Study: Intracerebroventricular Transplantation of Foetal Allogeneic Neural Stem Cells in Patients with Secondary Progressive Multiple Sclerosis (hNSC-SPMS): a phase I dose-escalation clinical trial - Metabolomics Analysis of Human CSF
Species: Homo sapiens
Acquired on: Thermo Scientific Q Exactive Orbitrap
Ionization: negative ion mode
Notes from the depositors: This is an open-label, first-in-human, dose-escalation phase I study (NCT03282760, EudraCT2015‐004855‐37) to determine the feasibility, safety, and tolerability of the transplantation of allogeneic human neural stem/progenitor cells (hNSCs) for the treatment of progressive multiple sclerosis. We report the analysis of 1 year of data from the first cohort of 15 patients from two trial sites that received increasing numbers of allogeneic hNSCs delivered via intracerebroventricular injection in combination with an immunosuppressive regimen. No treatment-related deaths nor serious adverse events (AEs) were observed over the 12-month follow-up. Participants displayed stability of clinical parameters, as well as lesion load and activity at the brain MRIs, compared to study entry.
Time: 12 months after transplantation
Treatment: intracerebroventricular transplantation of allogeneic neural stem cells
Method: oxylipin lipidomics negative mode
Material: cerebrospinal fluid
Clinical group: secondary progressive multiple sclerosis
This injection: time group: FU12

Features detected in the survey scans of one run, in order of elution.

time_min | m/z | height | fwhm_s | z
5.57 | 759.115 | 3.7e4 | 3 | 1
5.57 | 163.060 | 3.5e4 | 3 | -
5.57 | 740.122 | 2.6e4 | 3 | 1
5.57 | 589.071 | 2.2e4 | 1 | -
5.57 | 761.132 | 2.6e5 | 3 | 1
5.57 | 734.096 | 1.1e5 | 3 | 1
5.57 | 457.317 | 5.2e4 | 3 | -
5.57 | 775.147 | 5.1e4 | 3 | 1
5.57 | 641.107 | 4.7e4 | 3 | 1
5.57 | 612.115 | 2.4e4 | 4 | -
5.58 | 473.306 | 9.2e4 | 2 | 1
5.58 | 611.114 | 3.7e4 | 5 | -
5.58 | 775.184 | 2.9e4 | 4 | 1
5.58 | 480.309 | 2.8e4 | 2 | -
5.58 | 525.079 | 2.6e4 | 3 | -
5.59 | 657.047 | 6.9e4 | 3 | 1
5.59 | 115.039 | 4.5e4 | 17 | -
5.59 | 411.158 | 3.2e4 | 3 | -
5.59 | 241.181 | 2.6e4 | 15 | -
5.59 | 493.069 | 2.4e5 | 2 | 1
5.59 | 115.919 | 2.0e5 | 3 | -
5.59 | 537.114 | 1.8e5 | 3 | 1
5.59 | 375.024 | 1.4e5 | 4 | -
5.59 | 139.006 | 1.1e5 | 10 | -
5.59 | 509.010 | 9.8e4 | 3 | 1
5.59 | 269.212 | 7.8e4 | 17 | 1
5.59 | 429.195 | 6.1e4 | 2 | -
5.59 | 573.090 | 5.9e4 | 2 | 1
5.59 | 475.160 | 3.9e4 | 2 | -
5.59 | 504.150 | 3.7e4 | 1 | -
5.59 | 474.192 | 3.5e4 | 2 | -
5.59 | 627.147 | 3.4e4 | 1 | 1
5.59 | 199.133 | 3.4e4 | 17 | -
5.59 | 515.051 | 3.3e4 | 1 | -
5.59 | 583.119 | 3.2e4 | 2 | -
5.59 | 345.032 | 3.1e4 | 1 | -
5.59 | 257.176 | 2.8e4 | 3 | -
5.59 | 173.081 | 2.8e4 | 16 | -
5.59 | 668.537 | 2.6e4 | 1 | -
5.59 | 281.249 | 2.6e4 | 3 | -
5.59 | 506.150 | 2.5e4 | 1 | -
5.59 | 729.086 | 2.3e4 | 3 | 1
5.59 | 397.236 | 2.2e4 | 2 | -
5.60 | 407.265 | 7.7e4 | 2 | -
5.60 | 463.234 | 6.0e4 | 15 | -
5.60 | 451.058 | 5.4e4 | 2 | -
5.60 | 421.030 | 4.5e4 | 1 | -
5.60 | 519.103 | 4.3e4 | 2 | 1
5.60 | 418.959 | 3.4e4 | 3 | -
5.60 | 505.151 | 2.9e4 | 2 | -
5.61 | 725.087 | 5.6e4 | 2 | -
5.61 | 302.985 | 5.6e4 | 2 | -
5.62 | 253.217 | 1.5e5 | 3 | -
5.62 | 303.233 | 1.3e5 | 2 | -
5.62 | 393.070 | 2.4e5 | 2 | -
5.62 | 554.145 | 1.9e5 | 3 | -
5.62 | 461.388 | 1.5e5 | 1 | -
5.62 | 507.913 | 1.2e5 | 3 | -
5.62 | 159.975 | 1.2e5 | 2 | -
5.62 | 256.236 | 9.6e4 | 3 | -
5.63 | 339.002 | 2.9e5 | 2 | -
5.63 | 431.123 | 2.7e5 | 3 | 1
5.63 | 537.133 | 2.6e5 | 3 | 1
5.63 | 566.163 | 2.4e5 | 3 | 1
5.63 | 115.405 | 2.2e5 | 3 | -
5.63 | 355.034 | 1.7e5 | 2 | -
5.63 | 653.089 | 1.5e5 | 2 | -
5.63 | 375.059 | 1.4e5 | 2 | -
5.63 | 301.005 | 1.3e5 | 2 | -
5.63 | 643.086 | 1.3e5 | 2 | -
5.63 | 378.276 | 1.1e5 | 1 | -
5.63 | 526.106 | 9.7e4 | 3 | -
5.63 | 284.974 | 7.5e4 | 2 | -
5.63 | 121.057 | 6.6e4 | 2 | -
5.63 | 226.986 | 6.3e4 | 2 | -
5.63 | 633.057 | 2.9e5 | 2 | 1
5.63 | 639.127 | 2.9e5 | 2 | -
5.63 | 281.016 | 2.8e5 | 2 | -
5.63 | 120.825 | 2.2e5 | 2 | -
5.63 | 506.918 | 1.9e5 | 3 | -
5.63 | 549.130 | 1.7e5 | 4 | 1
5.63 | 579.181 | 1.3e5 | 3 | -
5.63 | 644.088 | 1.2e5 | 2 | -
5.63 | 283.994 | 1.0e5 | 2 | -
5.63 | 312.172 | 1.0e5 | 3 | -
5.63 | 389.879 | 9.4e4 | 3 | -
5.63 | 419.051 | 9.3e4 | 3 | -
5.63 | 120.942 | 9.1e4 | 3 | -
5.63 | 560.149 | 8.1e4 | 4 | -
5.64 | 100.932 | 3.1e5 | 5 | -
5.64 | 525.111 | 2.4e5 | 2 | -
5.64 | 529.104 | 2.0e5 | 3 | -
5.64 | 208.975 | 1.8e5 | 2 | -
5.64 | 449.062 | 1.3e5 | 2 | -
5.64 | 340.999 | 7.7e4 | 3 | -
5.64 | 103.039 | 7.6e4 | 2 | -
5.64 | 340.000 | 7.6e4 | 2 | -
5.64 | 449.044 | 1.9e5 | 4 | -
5.64 | 225.007 | 1.5e5 | 3 | -
5.64 | 120.959 | 8.8e4 | 3 | -
5.65 | 134.893 | 7.3e4 | 3 | -
5.65 | 269.212 | 4.5e4 | 2 | -
5.65 | 377.003 | 7.9e4 | 1 | -
5.66 | 495.048 | 8.9e4 | 1 | -
5.66 | 525.077 | 1.1e5 | 1 | -
5.66 | 195.014 | 6.2e4 | 2 | -
5.66 | 570.087 | 4.3e4 | 1 | -
5.68 | 707.076 | 2.2e5 | 2 | 1
5.68 | 725.086 | 2.1e5 | 2 | 1
5.68 | 509.010 | 1.6e5 | 2 | 1
5.69 | 581.050 | 1.7e5 | 2 | 1
5.69 | 490.998 | 9.7e4 | 2 | -
5.69 | 717.106 | 8.0e4 | 2 | -
5.69 | 747.117 | 5.7e4 | 3 | -
5.69 | 378.276 | 4.6e4 | 3 | -
5.69 | 433.103 | 2.9e5 | 2 | 1
5.69 | 300.043 | 2.6e5 | 2 | -
5.69 | 315.057 | 2.3e5 | 3 | -
5.69 | 136.047 | 2.0e5 | 2 | -
5.69 | 167.019 | 1.7e5 | 2 | -
5.69 | 137.044 | 1.5e5 | 2 | -
5.69 | 285.065 | 1.3e5 | 2 | -
5.69 | 210.066 | 1.2e5 | 2 | -
5.69 | 211.046 | 1.1e5 | 2 | -
5.69 | 583.027 | 9.6e4 | 2 | -
5.69 | 241.039 | 9.3e4 | 2 | -
5.69 | 301.041 | 9.2e4 | 2 | -
5.69 | 169.034 | 9.1e4 | 2 | -
5.69 | 243.053 | 8.2e4 | 2 | -
5.69 | 133.068 | 7.8e4 | 2 | -
5.69 | 283.086 | 7.4e4 | 3 | -
5.69 | 713.201 | 6.4e4 | 2 | -
5.69 | 207.087 | 5.6e4 | 2 | -
5.69 | 227.022 | 5.2e4 | 3 | -
5.69 | 651.124 | 5.0e4 | 3 | -
5.69 | 264.983 | 4.2e4 | 2 | -
5.69 | 150.988 | 3.1e4 | 4 | -
5.70 | 699.186 | 2.1e5 | 3 | 1
5.70 | 672.148 | 1.4e5 | 3 | 1
5.70 | 499.365 | 6.7e4 | 2 | -
5.70 | 265.148 | 5.3e4 | 2 | -
5.70 | 222.684 | 3.8e4 | 2 | -
5.70 | 313.656 | 2.8e5 | 3 | 1
5.70 | 165.260 | 2.5e5 | 2 | -
5.70 | 223.375 | 7.5e4 | 2 | -
5.70 | 239.444 | 6.9e4 | 2 | -
5.70 | 312.507 | 6.8e4 | 3 | -
5.70 | 656.907 | 6.1e4 | 2 | -
5.70 | 297.580 | 5.4e4 | 2 | -
5.70 | 750.078 | 5.0e4 | 3 | -
5.70 | 296.512 | 4.5e4 | 2 | -
5.71 | 164.818 | 2.4e5 | 3 | -
5.71 | 312.498 | 2.2e5 | 3 | -
5.71 | 222.679 | 6.6e4 | 3 | -
5.71 | 238.672 | 6.2e4 | 3 | -
5.71 | 313.497 | 5.6e4 | 3 | -
5.71 | 653.404 | 4.2e4 | 2 | -
5.71 | 314.491 | 3.3e4 | 2 | -
5.71 | 745.118 | 9.8e4 | 3 | 1
5.71 | 595.102 | 6.0e4 | 2 | -
5.71 | 242.061 | 3.1e4 | 1 | -
5.71 | 156.980 | 2.9e4 | 1 | -
5.71 | 162.893 | 2.4e4 | 5 | -
5.72 | 566.163 | 2.3e4 | 2 | -
5.73 | 145.050 | 3.2e4 | 2 | -
5.73 | 475.131 | 2.5e5 | 2 | 1
5.73 | 521.137 | 1.4e5 | 2 | 1
5.73 | 613.076 | 1.1e5 | 3 | -
5.73 | 785.055 | 8.4e4 | 4 | 1
5.73 | 433.029 | 2.4e4 | 3 | -
5.74 | 795.148 | 1.4e5 | 2 | 1
5.74 | 614.077 | 7.0e4 | 2 | -
5.74 | 749.077 | 5.1e4 | 2 | -
5.74 | 615.075 | 4.6e4 | 3 | -
5.74 | 751.076 | 2.3e4 | 2 | -
5.75 | 659.027 | 1.8e5 | 3 | 1
5.75 | 432.032 | 3.2e4 | 8 | -
5.76 | 597.080 | 1.2e5 | 2 | 1
5.76 | 121.039 | 1.5e5 | 3 | -
5.76 | 589.070 | 1.1e5 | 2 | 1
5.76 | 477.343 | 5.1e4 | 2 | -
5.76 | 141.029 | 2.2e4 | 4 | -
5.77 | 701.166 | 2.1e5 | 3 | 1
5.77 | 423.009 | 1.6e5 | 3 | 1
5.77 | 465.056 | 1.5e5 | 2 | 1
5.77 | 347.011 | 1.5e5 | 3 | 1
5.77 | 539.093 | 1.4e5 | 2 | 1
5.77 | 695.165 | 1.2e5 | 3 | -
5.77 | 304.964 | 1.1e5 | 2 | -
5.77 | 538.096 | 1.1e5 | 3 | -
5.77 | 771.116 | 1.1e5 | 1 | 1
5.77 | 715.182 | 4.4e4 | 2 | 1
5.77 | 453.037 | 4.1e4 | 2 | -
5.77 | 232.924 | 3.7e4 | 2 | -
5.77 | 350.970 | 3.6e4 | 2 | -
5.77 | 393.017 | 3.3e4 | 2 | -
5.77 | 705.143 | 3.1e4 | 2 | -
5.77 | 713.163 | 3.0e4 | 2 | -
5.77 | 520.836 | 2.7e4 | 2 | -
5.77 | 305.964 | 2.4e4 | 2 | -
5.77 | 524.325 | 2.1e4 | 2 | -
5.78 | 696.146 | 2.7e5 | 2 | 1
5.78 | 710.165 | 1.1e5 | 3 | 1
5.78 | 699.148 | 1.0e5 | 3 | 1
5.78 | 463.095 | 7.1e4 | 2 | -
5.78 | 681.151 | 6.2e4 | 3 | -
5.78 | 680.154 | 5.4e4 | 2 | -
5.78 | 703.142 | 5.2e4 | 2 | -
5.78 | 389.058 | 5.1e4 | 3 | -
5.78 | 682.150 | 4.9e4 | 3 | -
5.78 | 415.092 | 4.8e4 | 2 | -
5.78 | 414.998 | 4.5e4 | 3 | -
5.78 | 343.052 | 4.1e4 | 2 | -
5.78 | 739.192 | 3.8e4 | 3 | -
5.78 | 301.006 | 3.7e4 | 2 | -
5.78 | 128.034 | 2.6e4 | 3 | -
5.78 | 150.988 | 4.0e4 | 6 | -
5.78 | 274.972 | 3.6e4 | 2 | -
5.78 | 523.325 | 2.7e4 | 2 | -
5.78 | 131.043 | 2.6e4 | 2 | -
5.78 | 183.113 | 2.1e4 | 5 | -
5.79 | 721.148 | 2.1e5 | 3 | 1
5.79 | 720.150 | 1.9e5 | 3 | -
5.79 | 167.019 | 8.7e4 | 3 | -
5.79 | 519.838 | 6.0e4 | 2 | -
5.79 | 571.112 | 5.7e4 | 3 | 1
5.79 | 773.204 | 5.2e4 | 3 | 1
5.79 | 450.079 | 4.1e4 | 2 | -
5.79 | 164.818 | 1.2e5 | 2 | -
5.79 | 210.066 | 8.0e4 | 5 | -
5.79 | 317.072 | 7.9e4 | 3 | -
5.79 | 282.995 | 5.4e4 | 3 | -
5.79 | 746.168 | 5.2e4 | 2 | -
5.79 | 755.133 | 4.6e4 | 2 | -
5.79 | 169.034 | 3.7e4 | 2 | -
5.79 | 725.176 | 2.4e4 | 2 | -
5.80 | 734.095 | 2.8e5 | 2 | 1
5.80 | 224.031 | 2.0e5 | 2 | -
5.80 | 756.114 | 1.3e5 | 2 | 1
5.80 | 639.128 | 9.0e4 | 3 | -
5.80 | 211.046 | 6.2e4 | 4 | -
5.80 | 741.118 | 5.8e4 | 2 | -
5.80 | 599.060 | 5.1e4 | 4 | 1
5.80 | 593.479 | 2.5e4 | 4 | -
5.80 | 719.149 | 2.4e5 | 3 | -
5.80 | 490.997 | 1.9e5 | 4 | 1
5.80 | 255.233 | 1.7e5 | 2 | 1
5.80 | 595.494 | 3.6e4 | 3 | -
5.80 | 642.015 | 2.8e4 | 5 | -
5.80 | 138.066 | 2.7e4 | 7 | -
5.80 | 689.148 | 2.2e4 | 2 | -
5.81 | 447.064 | 1.2e5 | 4 | -
5.81 | 357.014 | 1.2e5 | 3 | 1
5.81 | 283.264 | 2.9e4 | 3 | -
5.81 | 379.268 | 2.9e4 | 1 | -
5.81 | 433.011 | 2.4e4 | 4 | -
5.81 | 449.060 | 2.3e4 | 4 | -
5.81 | 565.109 | 3.1e4 | 1 | -
5.82 | 685.152 | 1.4e5 | 2 | 1
5.83 | 667.142 | 1.3e5 | 3 | 1
5.83 | 721.127 | 6.3e4 | 2 | 1
5.83 | 731.121 | 4.5e4 | 2 | 1
5.83 | 243.053 | 4.1e4 | 6 | -
5.83 | 625.148 | 1.8e5 | 2 | 1
5.83 | 793.169 | 1.5e5 | 2 | 1
5.83 | 797.127 | 1.4e5 | 2 | 1
5.83 | 715.125 | 1.4e5 | 3 | 1
5.83 | 761.150 | 1.3e5 | 2 | 1
5.83 | 165.261 | 1.3e5 | 4 | -
5.83 | 223.376 | 1.1e5 | 2 | -
5.83 | 239.446 | 9.1e4 | 2 | -
5.83 | 283.086 | 7.4e4 | 4 | -
5.83 | 222.679 | 5.7e4 | 3 | -
5.83 | 238.671 | 4.7e4 | 2 | -
5.83 | 565.016 | 4.5e4 | 5 | -
5.83 | 149.198 | 4.2e4 | 4 | -
5.83 | 463.059 | 3.3e4 | 1 | -
5.83 | 313.657 | 3.2e4 | 2 | -
5.84 | 579.070 | 1.9e5 | 3 | 1
5.84 | 655.067 | 8.7e4 | 3 | 1
5.84 | 581.105 | 5.4e4 | 2 | 1
5.84 | 206.996 | 3.8e4 | 5 | -
5.84 | 566.017 | 3.0e4 | 1 | -
5.85 | 657.158 | 2.2e5 | 18 | 1
5.85 | 520.104 | 1.6e5 | 2 | -
5.85 | 734.065 | 8.5e4 | 2 | -
5.86 | 749.135 | 9.2e4 | 5 | -
5.86 | 713.054 | 3.5e4 | 2 | -
5.86 | 714.055 | 2.6e4 | 1 | -
5.86 | 126.018 | 2.5e4 | 4 | -
5.86 | 609.153 | 2.1e4 | 1 | -
5.88 | 779.116 | 1.7e5 | 2 | 1
5.88 | 179.045 | 2.5e4 | 10 | -
5.88 | 283.264 | 9.9e4 | 3 | -
5.89 | 657.085 | 2.3e4 | 2 | -
5.89 | 417.071 | 2.3e4 | 4 | -
5.90 | 719.149 | 1.7e5 | 4 | 1
5.90 | 240.063 | 8.6e4 | 4 | -
5.90 | 773.205 | 4.8e4 | 2 | 1
5.90 | 153.029 | 2.8e4 | 3 | -
5.90 | 567.088 | 2.5e5 | 2 | 1
5.90 | 653.087 | 2.4e5 | 5 | 1
5.90 | 752.194 | 8.1e4 | 2 | 1
5.90 | 563.129 | 6.2e4 | 2 | 1
5.90 | 768.188 | 4.0e4 | 2 | 1
5.90 | 766.209 | 3.8e4 | 3 | -
5.90 | 750.134 | 3.3e4 | 3 | -
5.90 | 767.208 | 3.2e4 | 2 | -
5.90 | 212.057 | 2.2e4 | 2 | -
5.91 | 659.158 | 3.1e4 | 17 | -
5.91 | 723.146 | 3.8e4 | 3 | -
5.92 | 669.144 | 3.1e4 | 3 | -
5.92 | 727.109 | 2.6e4 | 6 | -
5.92 | 374.046 | 2.1e4 | 1 | -
5.93 | 141.030 | 2.2e4 | 4 | -
5.93 | 449.312 | 4.1e4 | 2 | -
5.93 | 249.978 | 2.0e4 | 4 | -
5.94 | 170.118 | 2.1e4 | 4 | -
5.94 | 196.051 | 2.1e4 | 13 | -
5.95 | 115.919 | 3.1e4 | 13 | -
5.95 | 135.066 | 2.1e4 | 4 | -
5.96 | 767.532 | 3.8e4 | 2 | -
5.96 | 151.061 | 2.5e4 | 15 | -
5.96 | 159.040 | 2.5e4 | 4 | -
5.96 | 297.153 | 2.3e4 | 4 | -
5.96 | 272.150 | 2.3e4 | 7 | -
5.96 | 267.135 | 2.2e4 | 5 | -
5.96 | 294.146 | 2.2e4 | 2 | -
5.96 | 191.057 | 2.2e4 | 8 | -
5.96 | 179.045 | 2.2e4 | 2 | -
5.97 | 108.008 | 2.1e4 | 9 | -
5.97 | 238.119 | 2.1e4 | 9 | -
5.98 | 491.359 | 5.6e4 | 5 | 1
5.98 | 781.548 | 4.5e4 | 2 | -
5.98 | 795.563 | 4.2e4 | 3 | -
5.98 | 202.073 | 2.1e4 | 2 | -
5.99 | 473.400 | 3.2e4 | 2 | -
5.99 | 253.119 | 2.0e4 | 8 | -
6.00 | 465.304 | 8.7e4 | 4 | 1
6.02 | 205.061 | 2.2e4 | 12 | -
6.02 | 213.124 | 2.1e4 | 4 | -
6.04 | 179.045 | 2.3e4 | 7 | -
6.05 | 165.261 | 2.5e4 | 4 | -
6.05 | 223.375 | 2.5e4 | 4 | -
6.05 | 185.071 | 2.4e4 | 5 | -
6.06 | 161.054 | 2.3e4 | 3 | -
6.06 | 134.011 | 2.1e4 | 12 | -
6.06 | 141.030 | 2.1e4 | 5 | -
6.06 | 184.087 | 2.1e4 | 4 | -
6.07 | 219.077 | 2.2e4 | 7 | -
6.07 | 160.062 | 2.0e4 | 6 | -
6.07 | 189.041 | 2.0e4 | 11 | -
6.08 | 202.073 | 2.1e4 | 8 | -
6.09 | 212.057 | 2.6e4 | 14 | -
6.09 | 154.027 | 2.3e4 | 10 | -
6.09 | 198.041 | 2.1e4 | 13 | -
6.10 | 163.070 | 2.2e4 | 7 | -
6.10 | 201.103 | 2.0e4 | 2 | -
6.10 | 285.065 | 2.0e4 | 2 | -
6.10 | 267.135 | 2.4e4 | 7 | -
6.12 | 253.119 | 2.6e4 | 7 | -
6.12 | 226.119 | 2.4e4 | 7 | -
6.12 | 234.088 | 2.4e4 | 16 | -
6.12 | 265.156 | 2.2e4 | 6 | -
6.13 | 225.088 | 2.1e4 | 3 | -
6.13 | 223.120 | 2.6e4 | 27 | -
6.13 | 224.129 | 2.3e4 | 19 | -
6.14 | 201.066 | 2.4e4 | 5 | -
6.14 | 208.097 | 2.3e4 | 10 | -
6.14 | 228.077 | 2.2e4 | 27 | -
6.14 | 166.069 | 2.0e4 | 3 | -
6.15 | 233.093 | 2.0e4 | 9 | -
6.15 | 258.125 | 2.0e4 | 3 | -
6.15 | 447.064 | 2.2e4 | 7 | -
6.16 | 151.061 | 2.5e4 | 4 | -
6.16 | 115.919 | 2.2e4 | 4 | -
6.16 | 214.108 | 2.2e4 | 9 | -
6.16 | 213.124 | 2.1e4 | 5 | -
6.17 | 618.477 | 5.6e4 | 4 | 1
6.17 | 220.072 | 2.3e4 | 15 | -
6.17 | 174.041 | 2.1e4 | 18 | -
6.17 | 233.129 | 2.2e4 | 9 | -
6.17 | 463.234 | 2.2e4 | 5 | -
6.17 | 148.058 | 2.0e4 | 3 | -
6.17 | 235.145 | 2.0e4 | 4 | -
6.18 | 127.039 | 2.2e4 | 9 | -
6.19 | 117.008 | 2.3e4 | 4 | -
6.19 | 224.103 | 2.3e4 | 27 | -
6.19 | 202.108 | 2.2e4 | 11 | -
6.19 | 120.008 | 2.1e4 | 6 | -
6.20 | 180.056 | 2.4e4 | 17 | -
6.20 | 252.135 | 2.1e4 | 4 | -
6.20 | 193.072 | 2.1e4 | 2 | -
6.21 | 136.076 | 2.3e4 | 5 | -
6.22 | 145.059 | 2.4e4 | 2 | -
6.23 | 201.066 | 2.8e4 | 39 | -
6.23 | 192.085 | 2.4e4 | 4 | -
6.23 | 226.098 | 2.3e4 | 14 | -
6.23 | 159.019 | 2.2e4 | 10 | -
6.24 | 258.125 | 2.2e4 | 3 | -
